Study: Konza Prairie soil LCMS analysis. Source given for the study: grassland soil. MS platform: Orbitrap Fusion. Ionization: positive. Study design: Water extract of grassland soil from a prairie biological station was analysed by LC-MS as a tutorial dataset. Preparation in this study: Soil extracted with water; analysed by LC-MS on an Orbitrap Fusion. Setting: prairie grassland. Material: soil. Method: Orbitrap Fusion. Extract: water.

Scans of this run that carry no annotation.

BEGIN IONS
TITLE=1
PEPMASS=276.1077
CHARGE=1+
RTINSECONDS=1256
73.947 312
96.061 138
126.078 202
138.078 999
144.069 308
166.897 92
200.071 254
226.013 109
258.057 218
276.109 286
END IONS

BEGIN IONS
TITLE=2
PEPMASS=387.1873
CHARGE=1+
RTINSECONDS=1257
69.943 215
111.962 999
139.966 987
157.027 309
240.134 35
END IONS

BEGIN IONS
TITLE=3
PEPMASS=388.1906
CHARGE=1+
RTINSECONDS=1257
69.929 290
101.001 142
111.068 266
111.992 999
112.965 481
128.907 250
139.915 909
140.938 715
156.882 258
158.016 230
END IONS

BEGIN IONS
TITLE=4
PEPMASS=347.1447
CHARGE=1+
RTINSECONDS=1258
85.994 45
97.990 37
116.020 55
125.967 109
137.942 999
144.038 180
167.978 48
185.979 45
202.042 94
286.926 61
END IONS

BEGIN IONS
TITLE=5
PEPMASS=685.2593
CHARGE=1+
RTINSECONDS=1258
85.008 650
85.984 258
109.017 87
126.958 551
128.120 210
144.935 999
145.916 618
163.035 253
290.732 91
343.989 84
END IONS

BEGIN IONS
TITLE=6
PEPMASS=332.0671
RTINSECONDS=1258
108.019 142
148.994 66
149.972 193
151.034 82
171.926 177
186.850 456
228.903 999
229.970 58
230.963 637
288.067 232
END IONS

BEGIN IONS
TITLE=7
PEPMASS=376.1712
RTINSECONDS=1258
71.955 129
83.875 147
117.948 90
140.869 999
169.024 92
195.087 220
213.024 120
229.066 164
231.114 105
332.225 115
END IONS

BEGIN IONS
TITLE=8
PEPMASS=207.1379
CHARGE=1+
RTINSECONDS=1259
67.000 149
72.920 129
93.084 100
95.021 999
106.959 113
118.981 123
121.122 120
133.128 91
146.981 155
149.107 167
END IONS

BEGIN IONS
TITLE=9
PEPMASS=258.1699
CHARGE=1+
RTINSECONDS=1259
66.919 68
81.000 704
94.994 126
120.947 74
123.104 999
154.862 76
163.097 78
180.152 78
223.061 123
225.036 421
END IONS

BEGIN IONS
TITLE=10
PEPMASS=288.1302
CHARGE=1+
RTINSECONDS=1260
101.098 234
101.954 221
113.096 332
115.015 999
123.036 275
129.991 262
144.051 258
151.090 210
159.060 458
174.055 680
END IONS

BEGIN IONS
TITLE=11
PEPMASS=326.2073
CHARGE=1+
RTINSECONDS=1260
69.909 690
85.971 127
87.992 36
97.908 61
115.965 176
181.102 51
183.052 225
211.102 38
213.060 999
213.759 38
END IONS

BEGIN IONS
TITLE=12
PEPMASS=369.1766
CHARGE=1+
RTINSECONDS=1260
111.954 999
140.046 500
207.167 152
212.951 461
242.129 192
249.095 128
264.962 125
274.866 156
326.983 694
351.001 166
END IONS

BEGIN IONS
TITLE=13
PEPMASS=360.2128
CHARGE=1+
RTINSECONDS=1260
69.878 270
71.963 428
86.018 584
102.040 285
162.989 501
181.017 710
197.060 423
201.030 499
215.167 999
343.031 883
END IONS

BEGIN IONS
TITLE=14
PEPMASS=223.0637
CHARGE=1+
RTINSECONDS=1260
106.984 106
108.941 98
135.062 216
145.034 156
148.956 999
158.859 168
163.019 102
191.014 170
205.066 194
208.983 197
END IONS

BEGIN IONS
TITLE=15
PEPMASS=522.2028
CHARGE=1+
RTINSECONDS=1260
84.972 587
96.964 172
98.903 34
126.919 464
144.110 120
144.995 999
162.986 190
203.042 36
310.371 35
418.868 70
END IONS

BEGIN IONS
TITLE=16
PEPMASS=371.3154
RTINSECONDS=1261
56.937 402
70.964 405
101.002 942
110.988 840
128.906 999
146.916 799
204.829 232
284.945 177
307.242 181
324.977 164
END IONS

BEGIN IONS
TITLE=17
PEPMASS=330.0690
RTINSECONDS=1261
90.991 290
148.981 236
150.011 214
169.933 181
184.951 370
187.130 146
224.971 360
226.958 999
229.017 560
286.049 263
END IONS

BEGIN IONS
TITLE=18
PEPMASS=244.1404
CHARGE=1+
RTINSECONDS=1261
83.016 446
94.999 562
107.067 434
121.053 774
123.038 480
135.174 711
148.890 839
163.179 452
197.954 441
226.167 999
END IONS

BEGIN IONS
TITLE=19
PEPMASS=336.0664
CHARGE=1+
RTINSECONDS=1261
59.906 88
87.908 195
107.971 155
149.976 149
150.977 122
175.979 186
190.972 395
232.923 999
235.021 591
292.039 335
END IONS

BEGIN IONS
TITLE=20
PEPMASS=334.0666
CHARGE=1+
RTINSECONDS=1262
106.988 89
108.020 207
149.971 202
150.943 114
173.863 245
188.878 424
230.961 999
232.026 77
232.990 597
290.001 272
END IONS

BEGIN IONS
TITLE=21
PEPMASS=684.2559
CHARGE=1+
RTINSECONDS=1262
68.911 67
73.023 52
84.916 999
96.930 222
109.115 123
126.997 705
162.827 181
241.097 32
325.014 68
406.006 31
END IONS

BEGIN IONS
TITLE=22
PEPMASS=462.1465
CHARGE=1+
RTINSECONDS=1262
73.056 114
148.919 205
166.878 113
225.081 94
324.870 53
340.932 474
342.935 48
358.817 999
360.679 34
429.071 53
END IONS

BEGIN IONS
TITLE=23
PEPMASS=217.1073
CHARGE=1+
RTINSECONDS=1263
83.012 507
88.967 61
101.079 228
110.900 810
113.032 117
127.004 97
129.069 318
155.057 999
172.890 463
185.004 128
END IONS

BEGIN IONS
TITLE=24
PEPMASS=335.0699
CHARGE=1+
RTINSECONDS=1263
151.015 296
173.984 229
174.877 191
188.985 529
189.956 386
231.002 599
231.905 999
232.988 351
234.000 668
291.023 311
END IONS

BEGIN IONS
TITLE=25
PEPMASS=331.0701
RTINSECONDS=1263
98.942 218
108.022 189
150.082 179
170.822 266
186.019 359
202.991 239
227.907 999
228.972 182
229.950 601
287.101 290
END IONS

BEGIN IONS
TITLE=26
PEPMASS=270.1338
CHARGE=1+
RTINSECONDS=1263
162.965 166
178.118 172
180.097 463
181.138 182
196.091 252
198.051 360
206.030 296
223.943 999
241.931 320
252.055 484
END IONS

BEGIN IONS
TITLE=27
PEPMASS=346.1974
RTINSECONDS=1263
85.932 286
88.050 45
101.110 35
140.941 125
142.040 37
156.045 115
183.145 108
187.144 174
200.969 999
231.204 34
END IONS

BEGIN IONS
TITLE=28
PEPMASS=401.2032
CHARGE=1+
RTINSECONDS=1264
69.992 699
86.088 294
129.114 310
173.034 999
181.139 373
183.127 254
187.024 731
201.098 288
210.238 303
229.175 471
END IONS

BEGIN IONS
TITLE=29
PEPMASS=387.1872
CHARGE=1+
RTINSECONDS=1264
69.923 216
111.922 999
139.926 834
156.955 299
240.032 31
END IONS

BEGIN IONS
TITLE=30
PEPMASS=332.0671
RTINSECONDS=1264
107.086 64
107.999 199
150.044 167
151.041 77
171.904 163
186.916 465
228.907 999
230.014 65
230.951 614
288.030 190
END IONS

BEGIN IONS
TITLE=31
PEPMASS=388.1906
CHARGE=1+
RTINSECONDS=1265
69.925 197
110.988 370
112.011 796
113.020 502
128.953 539
139.911 999
141.020 731
147.000 398
157.106 321
158.030 257
END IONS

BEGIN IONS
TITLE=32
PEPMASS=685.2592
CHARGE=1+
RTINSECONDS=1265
84.961 811
126.883 367
128.031 101
144.944 999
145.819 172
162.981 150
286.200 113
299.061 124
302.308 135
331.157 185
END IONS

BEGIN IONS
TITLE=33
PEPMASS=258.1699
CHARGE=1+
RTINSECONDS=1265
81.029 578
95.000 154
111.019 114
123.010 999
135.011 158
138.960 127
165.047 106
177.077 196
205.248 155
223.110 257
END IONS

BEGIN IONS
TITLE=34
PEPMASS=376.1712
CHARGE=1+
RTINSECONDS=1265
84.072 530
102.105 298
118.055 399
141.014 999
182.984 381
194.926 529
213.067 287
229.141 399
231.007 565
241.055 594
END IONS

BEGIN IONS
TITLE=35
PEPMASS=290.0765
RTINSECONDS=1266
73.969 708
88.077 496
108.094 318
160.047 333
168.041 349
173.925 519
196.136 408
230.967 902
232.982 999
246.178 296
END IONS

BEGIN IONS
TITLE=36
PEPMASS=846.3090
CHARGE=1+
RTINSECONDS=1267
84.886 999
97.067 137
98.937 66
109.005 107
127.023 430
144.858 978
162.814 275
200.888 51
241.064 38
270.968 35
END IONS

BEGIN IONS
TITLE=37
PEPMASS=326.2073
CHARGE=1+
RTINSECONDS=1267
70.042 447
85.917 123
98.066 44
116.018 147
125.992 31
183.115 191
210.946 60
213.025 999
END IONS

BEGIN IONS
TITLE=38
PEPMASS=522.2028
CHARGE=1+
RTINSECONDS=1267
73.099 41
84.963 621
90.867 76
97.089 102
127.031 313
144.885 999
162.960 132
300.261 63
311.990 40
418.788 103
END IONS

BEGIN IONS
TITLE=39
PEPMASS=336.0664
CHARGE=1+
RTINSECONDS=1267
87.993 247
106.999 148
107.949 269
111.035 93
149.933 252
175.879 285
190.943 579
232.995 999
234.993 653
291.984 164
END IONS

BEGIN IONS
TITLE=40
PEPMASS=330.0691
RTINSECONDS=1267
90.925 282
108.035 182
148.976 171
150.052 190
169.948 189
184.966 537
187.039 202
226.930 999
228.994 696
286.118 193
END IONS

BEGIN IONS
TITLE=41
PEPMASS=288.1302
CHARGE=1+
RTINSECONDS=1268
100.951 999
109.094 563
115.068 318
122.972 473
143.961 882
173.937 351
185.117 553
195.115 369
228.914 338
242.037 296
END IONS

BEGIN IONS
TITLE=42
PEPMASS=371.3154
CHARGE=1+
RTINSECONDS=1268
71.016 216
100.953 717
110.981 724
128.977 999
146.902 769
149.179 149
170.015 140
284.783 334
293.146 200
311.049 131
END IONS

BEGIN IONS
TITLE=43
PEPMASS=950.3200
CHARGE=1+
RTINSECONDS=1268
96.923 110
103.086 88
157.001 157
163.020 57
170.954 130
174.785 228
189.085 54
193.041 999
207.027 109
261.148 38
END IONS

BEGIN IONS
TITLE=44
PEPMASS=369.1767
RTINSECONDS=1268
69.915 283
112.078 472
130.962 253
160.946 189
172.919 250
206.755 204
233.205 338
277.003 321
289.012 257
326.978 999
END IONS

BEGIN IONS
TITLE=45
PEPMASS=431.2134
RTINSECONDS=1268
69.998 766
71.963 350
156.990 640
169.056 316
184.953 999
187.147 583
203.009 418
210.968 311
213.139 449
229.145 381
END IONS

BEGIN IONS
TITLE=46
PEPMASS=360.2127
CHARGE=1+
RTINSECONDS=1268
72.044 434
85.930 522
147.940 206
163.129 267
181.203 223
185.108 259
197.058 249
201.044 999
209.058 202
243.046 216
END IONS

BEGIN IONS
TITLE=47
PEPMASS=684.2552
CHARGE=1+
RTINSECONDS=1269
84.974 622
90.983 65
96.956 128
108.974 72
126.969 369
144.946 999
162.933 116
END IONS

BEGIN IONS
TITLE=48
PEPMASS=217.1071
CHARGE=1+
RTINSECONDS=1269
82.893 543
89.019 110
101.111 295
110.995 999
127.041 204
129.087 383
138.987 111
154.974 937
173.036 424
184.992 164
END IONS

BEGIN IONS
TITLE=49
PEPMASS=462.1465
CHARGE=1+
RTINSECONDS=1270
72.891 86
90.966 110
149.012 132
166.954 110
223.098 67
224.965 91
325.076 82
340.953 300
358.919 999
429.145 48
END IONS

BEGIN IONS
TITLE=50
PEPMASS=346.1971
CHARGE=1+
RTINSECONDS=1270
85.948 273
100.021 44
133.044 53
141.011 128
155.966 84
183.090 79
184.080 44
187.041 158
201.006 999
247.125 44
END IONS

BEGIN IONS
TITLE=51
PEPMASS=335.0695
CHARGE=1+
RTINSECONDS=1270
108.023 323
151.070 431
189.008 228
189.892 445
231.005 448
231.889 999
232.977 384
233.929 681
290.989 484
335.070 360
END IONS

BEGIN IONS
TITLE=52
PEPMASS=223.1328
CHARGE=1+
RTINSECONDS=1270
93.007 399
96.956 174
107.074 288
119.078 515
121.036 365
134.970 215
148.897 999
158.952 247
163.032 246
177.068 267
END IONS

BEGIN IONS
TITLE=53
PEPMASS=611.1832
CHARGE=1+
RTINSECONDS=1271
72.935 251
221.059 507
284.946 906
286.176 546
295.065 282
298.931 695
299.749 394
355.133 493
356.056 999
401.867 571
END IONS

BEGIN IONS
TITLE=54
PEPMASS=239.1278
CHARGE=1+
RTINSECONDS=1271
108.900 916
111.050 633
120.965 625
122.976 999
124.991 622
135.021 619
175.030 583
206.897 849
221.049 871
239.129 942
END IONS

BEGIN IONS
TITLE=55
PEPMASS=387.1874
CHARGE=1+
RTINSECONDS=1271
69.935 215
85.959 62
112.026 898
115.953 49
139.109 70
139.944 999
156.968 227
265.244 39
272.175 71
284.842 86
END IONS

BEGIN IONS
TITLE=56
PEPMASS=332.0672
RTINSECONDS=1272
108.008 171
149.044 89
150.001 213
151.045 105
171.844 326
186.898 472
228.917 999
230.014 93
231.063 600
288.060 200
END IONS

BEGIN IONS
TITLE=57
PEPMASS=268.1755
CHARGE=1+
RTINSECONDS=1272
86.929 929
88.915 696
103.030 259
131.047 447
133.051 250
151.989 999
163.126 85
175.116 135
191.172 93
221.883 159
END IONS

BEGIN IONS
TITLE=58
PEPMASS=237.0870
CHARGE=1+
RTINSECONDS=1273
130.015 537
131.986 709
145.939 999
157.010 305
157.951 798
173.037 180
173.959 270
175.054 125
178.935 134
219.085 294
END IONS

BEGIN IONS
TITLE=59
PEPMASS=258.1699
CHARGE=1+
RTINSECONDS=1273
93.023 320
119.059 462
121.060 510
123.016 494
135.048 470
159.063 794
177.096 415
187.115 495
205.037 812
223.113 999
END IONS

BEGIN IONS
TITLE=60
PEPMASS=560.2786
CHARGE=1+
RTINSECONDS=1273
175.015 999
185.045 187
212.122 287
224.074 195
256.073 225
324.829 229
352.076 271
414.163 522
498.313 211
507.104 239
END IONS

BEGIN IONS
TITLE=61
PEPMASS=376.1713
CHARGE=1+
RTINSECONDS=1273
71.974 707
84.051 670
86.012 543
101.906 698
129.093 639
182.996 654
194.950 999
213.060 848
229.014 834
231.095 793
END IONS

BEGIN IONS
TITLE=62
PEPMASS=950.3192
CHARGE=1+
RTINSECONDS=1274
91.006 62
96.967 74
110.919 45
128.851 52
156.952 222
161.021 70
170.974 91
174.916 131
192.931 999
END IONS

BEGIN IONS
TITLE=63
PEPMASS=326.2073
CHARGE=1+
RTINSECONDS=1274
69.900 552
85.951 137
95.003 32
115.914 203
177.011 30
183.034 235
211.119 52
213.025 999
308.111 47
END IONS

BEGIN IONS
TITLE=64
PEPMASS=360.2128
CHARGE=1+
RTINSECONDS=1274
70.094 178
71.941 310
85.899 369
104.976 125
163.035 244
181.008 164
185.090 199
197.146 174
201.016 999
209.067 137
END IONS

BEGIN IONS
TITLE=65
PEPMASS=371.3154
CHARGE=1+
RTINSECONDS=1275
56.900 88
70.914 129
101.015 395
110.982 362
128.936 999
146.985 360
168.848 108
279.126 98
285.075 187
293.062 77
END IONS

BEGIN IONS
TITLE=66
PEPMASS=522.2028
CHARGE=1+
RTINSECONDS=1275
85.063 269
86.925 122
125.956 179
127.045 243
144.974 999
163.043 230
201.044 162
363.703 104
400.982 132
418.894 314
END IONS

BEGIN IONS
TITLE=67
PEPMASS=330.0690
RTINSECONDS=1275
85.987 603
90.956 999
148.965 801
149.995 226
184.963 650
187.014 405
224.278 200
224.995 520
226.988 636
228.986 393
END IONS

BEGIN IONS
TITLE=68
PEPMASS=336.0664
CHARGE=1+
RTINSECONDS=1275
59.934 144
87.992 999
175.921 199
190.910 609
232.939 877
234.881 388
290.121 155
292.055 284
301.122 152
318.203 167
END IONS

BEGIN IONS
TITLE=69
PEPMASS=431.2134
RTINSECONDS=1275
69.990 999
98.985 299
141.095 318
157.022 570
184.987 909
195.999 368
209.093 284
213.078 465
245.076 543
344.102 269
END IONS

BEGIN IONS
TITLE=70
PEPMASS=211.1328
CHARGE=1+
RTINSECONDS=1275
94.995 281
106.975 761
109.045 846
123.043 485
135.004 999
149.023 252
151.076 544
165.028 553
179.016 630
193.011 298
END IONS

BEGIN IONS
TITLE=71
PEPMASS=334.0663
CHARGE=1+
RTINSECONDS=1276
59.916 94
88.093 193
107.889 141
150.021 136
150.957 90
173.869 133
188.865 482
230.994 999
232.933 481
289.995 183
END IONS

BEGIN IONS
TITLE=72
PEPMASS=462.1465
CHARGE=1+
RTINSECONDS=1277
72.901 142
91.028 85
149.032 173
166.828 97
225.011 148
324.839 72
340.936 478
342.956 35
358.814 999
372.891 31
END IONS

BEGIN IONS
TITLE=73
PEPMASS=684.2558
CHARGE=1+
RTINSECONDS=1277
84.949 508
96.967 112
99.010 82
127.033 411
144.950 999
163.008 147
220.928 79
224.920 55
325.175 121
359.014 83
END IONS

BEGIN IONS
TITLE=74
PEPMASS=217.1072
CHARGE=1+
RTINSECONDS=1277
68.932 99
81.047 44
82.993 115
108.978 999
110.941 138
127.016 52
129.051 43
154.902 148
172.936 91
185.017 98
END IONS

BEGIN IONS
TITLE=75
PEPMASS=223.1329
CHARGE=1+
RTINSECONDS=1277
93.082 271
107.003 162
118.919 297
120.998 304
134.971 206
145.038 294
148.942 999
163.076 338
176.999 230
205.059 183
END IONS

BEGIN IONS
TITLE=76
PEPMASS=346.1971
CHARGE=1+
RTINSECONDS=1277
72.033 170
86.017 370
100.097 296
141.090 142
155.926 144
183.101 93
183.962 107
201.015 999
229.166 107
247.281 99
END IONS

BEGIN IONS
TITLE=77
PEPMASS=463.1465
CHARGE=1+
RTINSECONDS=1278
72.971 179
90.976 106
149.091 256
299.246 77
340.907 212
341.979 458
359.090 477
359.990 999
361.367 64
403.138 68
END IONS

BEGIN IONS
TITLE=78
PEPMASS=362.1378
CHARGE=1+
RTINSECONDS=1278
69.944 272
103.978 138
126.913 475
185.019 300
186.059 999
187.072 105
219.055 270
230.020 254
231.071 451
318.183 235
END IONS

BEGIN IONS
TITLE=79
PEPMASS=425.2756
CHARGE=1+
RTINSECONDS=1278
69.890 447
183.040 440
211.003 215
215.037 751
218.930 876
234.953 198
278.111 999
294.059 642
306.959 203
312.264 737
END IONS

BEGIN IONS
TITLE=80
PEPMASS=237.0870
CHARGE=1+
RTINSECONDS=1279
93.983 214
130.007 602
131.928 822
136.998 241
146.021 999
156.947 377
157.902 899
173.900 301
219.062 302
237.086 279
END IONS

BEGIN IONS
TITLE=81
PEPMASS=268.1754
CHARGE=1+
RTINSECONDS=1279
59.002 87
86.923 388
88.996 196
131.033 163
133.075 136
152.005 999
153.015 83
177.984 56
221.979 115
250.154 53
END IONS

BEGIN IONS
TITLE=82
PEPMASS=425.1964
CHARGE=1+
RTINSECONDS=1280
69.895 317
183.169 224
215.114 502
218.993 999
235.194 173
278.112 944
294.039 562
307.026 200
312.135 585
322.176 173
END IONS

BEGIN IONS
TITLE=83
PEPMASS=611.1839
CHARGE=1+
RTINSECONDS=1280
91.051 252
148.894 271
149.979 253
221.010 318
238.927 377
282.063 219
285.014 591
286.018 316
354.926 453
355.992 999
END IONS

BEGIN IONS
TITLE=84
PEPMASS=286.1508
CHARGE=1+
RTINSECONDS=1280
125.919 764
143.041 999
143.979 302
167.096 198
191.150 87
209.082 115
223.177 137
227.084 86
239.963 74
251.134 143
END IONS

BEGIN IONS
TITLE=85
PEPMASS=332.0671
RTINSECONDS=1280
88.066 364
102.050 327
108.069 235
148.982 326
156.117 226
186.940 269
222.160 244
228.855 999
231.103 499
288.063 348
END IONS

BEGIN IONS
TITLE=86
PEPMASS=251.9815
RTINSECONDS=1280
135.955 999
150.048 105
191.021 121
192.035 264
205.896 98
219.985 141
223.888 116
234.153 137
235.166 120
237.979 108
END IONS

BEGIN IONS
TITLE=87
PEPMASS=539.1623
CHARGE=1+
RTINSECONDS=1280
148.840 320
283.024 577
284.075 362
298.801 582
300.058 999
301.029 679
301.887 983
345.946 328
359.001 258
389.736 283
END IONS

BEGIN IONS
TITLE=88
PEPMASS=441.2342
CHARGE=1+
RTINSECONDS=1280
69.902 233
116.101 244
185.022 375
213.033 999
215.205 221
227.042 201
231.002 145
245.127 383
309.684 139
342.168 466
END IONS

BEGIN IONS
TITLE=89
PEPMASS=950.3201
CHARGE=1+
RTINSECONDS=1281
84.920 56
97.018 116
102.972 116
126.832 56
142.896 50
156.935 156
170.819 56
174.989 81
192.910 999
195.132 70
END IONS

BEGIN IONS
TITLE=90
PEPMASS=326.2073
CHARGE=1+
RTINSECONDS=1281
69.909 650
85.964 129
98.113 46
116.050 116
183.141 256
195.081 32
211.174 55
213.108 999
234.098 32
276.051 38
END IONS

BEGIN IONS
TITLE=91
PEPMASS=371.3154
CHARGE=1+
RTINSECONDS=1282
70.888 158
100.898 799
111.050 730
128.954 999
146.922 859
156.051 158
161.175 149
212.169 113
285.039 291
329.188 126
END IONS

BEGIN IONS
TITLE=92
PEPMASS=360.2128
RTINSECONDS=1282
69.973 380
72.017 384
85.971 999
115.937 332
162.937 659
183.035 309
185.029 397
197.152 276
201.072 809
242.929 441
END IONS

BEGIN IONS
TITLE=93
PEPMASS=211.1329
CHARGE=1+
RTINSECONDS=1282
106.997 788
108.996 999
123.075 605
124.984 583
134.985 419
137.047 358
151.049 630
165.057 844
178.985 711
193.086 655
END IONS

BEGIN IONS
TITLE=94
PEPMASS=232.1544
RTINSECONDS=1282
68.919 206
94.914 412
96.947 999
98.998 481
101.061 188
109.051 261
122.996 403
136.948 157
142.045 713
174.135 303
END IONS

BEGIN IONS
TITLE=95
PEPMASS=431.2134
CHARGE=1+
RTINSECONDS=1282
70.053 999
99.025 380
185.069 879
187.068 320
198.046 313
200.847 569
203.227 330
215.215 364
229.278 434
245.207 756
END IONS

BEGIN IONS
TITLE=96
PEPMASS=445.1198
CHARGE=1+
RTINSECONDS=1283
70.024 290
72.967 306
91.005 245
149.061 518
182.195 250
195.019 244
213.076 411
227.239 326
324.944 397
358.998 999
END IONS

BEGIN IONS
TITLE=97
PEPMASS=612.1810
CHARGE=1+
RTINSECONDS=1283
166.120 231
238.941 240
284.919 233
286.044 348
287.129 549
300.037 361
301.030 500
354.859 465
356.097 418
357.118 999
END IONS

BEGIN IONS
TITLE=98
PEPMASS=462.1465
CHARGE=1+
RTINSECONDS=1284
73.013 114
90.912 138
149.003 227
166.948 90
225.131 85
324.946 164
341.078 548
342.916 63
358.278 99
358.920 999
END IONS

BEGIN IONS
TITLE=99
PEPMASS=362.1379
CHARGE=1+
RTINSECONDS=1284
69.892 240
86.042 157
103.899 217
126.921 326
180.879 184
185.045 339
186.151 407
230.180 200
231.007 999
318.065 159
END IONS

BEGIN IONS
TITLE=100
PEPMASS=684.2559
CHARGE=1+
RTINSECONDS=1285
84.987 388
90.940 124
127.002 252
144.169 71
145.033 999
221.115 186
253.272 74
297.069 89
341.278 136
359.205 277
END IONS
